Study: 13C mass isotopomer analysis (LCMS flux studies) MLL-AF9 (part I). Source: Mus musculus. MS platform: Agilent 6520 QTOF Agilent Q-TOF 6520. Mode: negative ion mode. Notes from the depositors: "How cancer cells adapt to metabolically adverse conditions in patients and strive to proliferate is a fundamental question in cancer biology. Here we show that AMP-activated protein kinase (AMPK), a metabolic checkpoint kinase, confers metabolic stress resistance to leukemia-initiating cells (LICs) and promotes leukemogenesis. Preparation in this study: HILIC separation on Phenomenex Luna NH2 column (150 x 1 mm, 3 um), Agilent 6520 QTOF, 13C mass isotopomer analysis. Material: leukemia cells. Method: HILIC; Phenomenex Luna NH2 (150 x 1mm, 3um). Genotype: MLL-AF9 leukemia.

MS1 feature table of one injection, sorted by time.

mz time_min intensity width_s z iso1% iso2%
526.139 27.42 1.5e3 12 - - -
603.072 27.42 1.3e3 12 - - -
734.496 27.44 5.4e3 19 1 45 14
409.156 27.44 3.4e3 13 - - -
457.746 27.44 2.7e3 23 - - -
458.236 27.44 1.7e3 22 - - -
526.131 27.44 1.6e3 7 - - -
269.066 27.44 1.3e3 8 - - -
897.285 27.46 1.5e3 15 1 78 45
451.159 27.47 5.2e3 11 - - -
915.499 27.47 4.8e3 26 1 52 23
819.306 27.47 3.7e3 7 1 62 -
469.157 27.47 2.3e3 6 - - -
281.246 27.47 1.3e3 33 - - -
452.160 27.49 2.6e3 12 1 39 -
793.309 27.49 2.3e3 7 1 71 51
463.135 27.49 2.2e3 13 1 44 -
227.202 27.49 1.4e3 5 - - -
425.055 27.51 1.5e3 4 - - -
782.491 27.51 1.2e3 7 - - -
457.244 27.52 4.7e3 31 - - -
819.590 27.52 2.2e3 18 - - -
470.751 27.54 1.5e3 41 - - -
134.894 27.57 5.0e3 131 - - -
941.514 27.57 1.9e3 61 - - -
979.521 27.57 1.4e3 36 1 57 -
782.495 27.57 1.3e3 13 1 69 -
818.472 27.59 2.9e3 20 - - -
621.114 27.59 2.5e3 12 - - -
480.103 27.59 2.3e3 11 - - -
749.526 27.59 1.8e3 19 - - -
473.080 27.59 1.4e3 6 - - -
249.158 27.59 1.2e3 10 - - -
599.108 27.61 5.5e3 17 1 45 35
607.055 27.61 3.6e3 19 1 55 73
470.253 27.61 3.6e3 100 - - -
136.891 27.61 2.0e3 122 - - -
619.127 27.61 2.0e3 15 1 54 -
793.167 27.61 1.5e3 16 - - -
524.109 27.61 1.5e3 36 - - -
561.258 27.61 1.4e3 13 - - -
263.003 27.61 1.2e3 13 - - -
419.083 27.62 5.5e3 23 1 35 -
671.464 27.62 4.6e3 56 - - -
673.479 27.62 4.0e3 23 1 48 -
423.093 27.62 2.0e3 20 - - -
525.113 27.62 1.5e3 16 - - -
617.119 27.64 4.1e3 18 1 52 -
623.102 27.64 2.1e3 11 1 36 -
176.043 27.64 1.7e3 21 - - -
819.471 27.64 1.6e3 19 - - -
622.113 27.64 1.4e3 12 - - -
273.155 27.64 1.2e3 27 - - -
671.128 27.66 2.3e3 9 1 46 -
405.032 27.66 1.4e3 14 - - -
306.075 27.66 1.4e3 80 - - -
312.907 27.66 1.2e3 24 - - -
861.545 27.67 4.4e3 41 - - -
327.030 27.67 3.7e3 27 1 27 -
265.147 27.67 3.7e3 181 - - -
713.061 27.67 3.0e3 16 1 59 100
210.930 27.67 1.8e3 28 - - -
347.084 27.67 1.4e3 14 - - -
731.086 27.67 1.4e3 12 1 64 74
326.185 27.67 1.2e3 8 - - -
942.515 27.67 1.2e3 27 - - -
271.156 27.69 3.0e3 90 - - -
289.057 27.69 2.9e3 15 - - -
673.116 27.69 1.8e3 19 1 69 -
482.754 27.69 1.5e3 56 - - -
293.175 27.71 3.0e3 157 - - -
965.514 27.71 2.1e3 73 1 88 -
582.082 27.71 1.9e3 10 - - -
791.163 27.71 1.9e3 15 - - -
473.091 27.71 1.5e3 4 - - -
613.159 27.76 4.1e3 16 1 61 42
671.140 27.76 3.3e3 10 - - -
959.017 27.77 3.9e3 25 - - -
697.472 27.77 1.6e3 53 - - -
544.117 27.77 1.3e3 8 - - -
848.551 27.79 3.8e3 29 - - -
862.553 27.79 2.5e3 35 - - -
543.123 27.79 2.3e3 7 - - -
1141.583 27.79 1.4e3 37 - - -
959.519 27.81 2.1e3 30 - - -
326.188 27.81 1.2e3 46 - - -
482.252 27.82 2.5e3 62 - - -
171.136 27.82 1.7e3 41 - - -
650.136 27.82 1.6e3 27 - - -
176.045 27.82 1.5e3 66 - - -
312.169 27.82 1.2e3 46 - - -
884.458 27.82 1.2e3 22 - - -
873.570 27.82 1.2e3 19 - - -
868.488 27.84 2.4e3 26 1 53 65
343.083 27.86 2.1e3 20 - - -
851.136 27.86 1.7e3 21 - - -
199.802 27.86 1.3e3 16 - - -
960.018 27.86 1.2e3 34 - - -
467.129 27.89 2.9e3 67 1 29 -
457.247 27.89 2.0e3 27 - - -
945.512 27.89 1.4e3 42 - - -
885.541 27.89 1.3e3 35 - - -
419.252 27.91 1.6e3 33 - - -
585.108 27.92 1.4e3 12 - - -
720.179 27.94 2.4e3 8 - - -
793.170 27.94 2.0e3 8 - - -
437.266 27.94 1.6e3 31 - - -
913.563 27.94 1.4e3 8 - - -
763.174 27.94 1.3e3 14 1 67 -
844.493 27.96 5.3e3 31 1 48 58
860.461 27.96 2.4e3 30 - - -
808.510 27.97 2.5e3 29 1 55 -
911.562 27.97 1.5e3 44 - - -
809.509 27.97 1.3e3 25 - - -
823.552 27.99 1.6e3 41 - - -
791.169 28.01 2.4e3 23 - - -
731.112 28.01 1.9e3 26 1 46 -
359.120 28.02 1.6e3 20 - - -
871.569 28.04 4.7e3 48 - - -
463.279 28.04 1.6e3 35 - - -
743.164 28.06 3.5e3 16 1 45 32
249.974 28.06 1.6e3 46 - - -
673.126 28.07 2.2e3 27 1 53 -
873.579 28.07 1.4e3 31 - - -
849.551 28.09 5.0e3 47 - - -
835.117 28.09 4.7e3 24 1 52 -
834.121 28.09 3.7e3 22 - - -
789.080 28.09 2.6e3 21 1 48 -
542.164 28.09 1.8e3 26 - - -
227.200 28.09 1.8e3 268 - - -
529.079 28.09 1.7e3 18 1 54 68
853.134 28.09 1.6e3 40 1 53 -
851.557 28.09 1.3e3 25 - - -
582.134 28.09 1.2e3 14 - - -
741.168 28.11 4.7e3 19 1 63 -
541.161 28.11 4.6e3 22 1 43 -
544.135 28.11 2.3e3 20 - - -
268.154 28.11 1.4e3 124 - - -
719.173 28.12 5.3e3 36 1 62 -
543.142 28.12 4.3e3 12 1 38 -
582.076 28.12 1.6e3 85 - - -
665.180 28.12 1.3e3 12 - - -
286.099 28.14 1.2e3 46 - - -
833.119 28.16 5.7e3 22 - - -
872.572 28.16 2.7e3 46 - - -
792.168 28.16 1.7e3 39 - - -
837.119 28.16 1.5e3 22 1 40 -
793.181 28.17 2.9e3 60 - - -
545.126 28.17 2.4e3 20 - - -
525.102 28.17 2.3e3 23 - - -
852.140 28.17 1.5e3 34 - - -
738.179 28.19 3.7e3 30 - - -
445.227 28.19 3.2e3 42 - - -
347.091 28.19 1.2e3 10 - - -
879.560 28.21 1.2e3 7 - - -
847.569 28.22 3.8e3 52 - - -
739.180 28.22 3.1e3 41 - - -
721.170 28.22 2.0e3 26 - - -
792.189 28.22 1.4e3 17 - - -
850.553 28.24 2.8e3 47 - - -
594.152 28.24 1.5e3 7 - - -
764.531 28.24 1.5e3 23 - - -
776.547 28.24 1.4e3 72 - - -
464.144 28.24 1.4e3 24 - - -
747.533 28.27 2.7e3 36 - - -
740.186 28.27 1.5e3 45 - - -
824.545 28.29 5.5e3 39 1 52 21
593.155 28.29 4.1e3 21 - - -
791.196 28.29 3.3e3 11 - - -
712.220 28.29 2.5e3 22 - - -
848.572 28.29 2.3e3 35 - - -
271.099 28.31 2.0e3 93 - - -
329.287 28.31 1.7e3 26 - - -
733.217 28.32 5.6e3 21 - - -
211.078 28.32 1.9e3 45 - - -
853.145 28.32 1.2e3 10 - - -
591.400 28.34 2.0e3 69 1 49 -
853.271 28.34 1.6e3 20 - - -
516.153 28.34 1.5e3 15 - - -
594.157 28.34 1.5e3 5 - - -
359.120 28.34 1.2e3 12 - - -
746.531 28.37 4.8e3 41 - - -
741.526 28.37 4.6e3 74 - - -
734.219 28.37 3.8e3 20 1 66 26
846.593 28.37 1.8e3 19 - - -
263.004 28.41 1.2e3 46 - - -
595.126 28.42 1.3e3 60 - - -
719.204 28.46 2.8e3 6 - - -
780.474 28.46 1.4e3 19 1 71 -
330.916 28.46 1.2e3 13 - - -
463.143 28.47 4.0e3 22 - - -
583.200 28.47 1.7e3 19 1 58 -
803.130 28.47 1.3e3 26 - - -
662.223 28.49 4.0e3 18 - - -
464.144 28.49 2.3e3 15 - - -
329.095 28.49 1.2e3 19 - - -
330.978 28.51 1.3e3 40 - - -
392.290 28.52 3.8e3 47 - - -
815.190 28.52 1.4e3 29 1 59 -
763.173 28.52 1.3e3 21 1 63 -
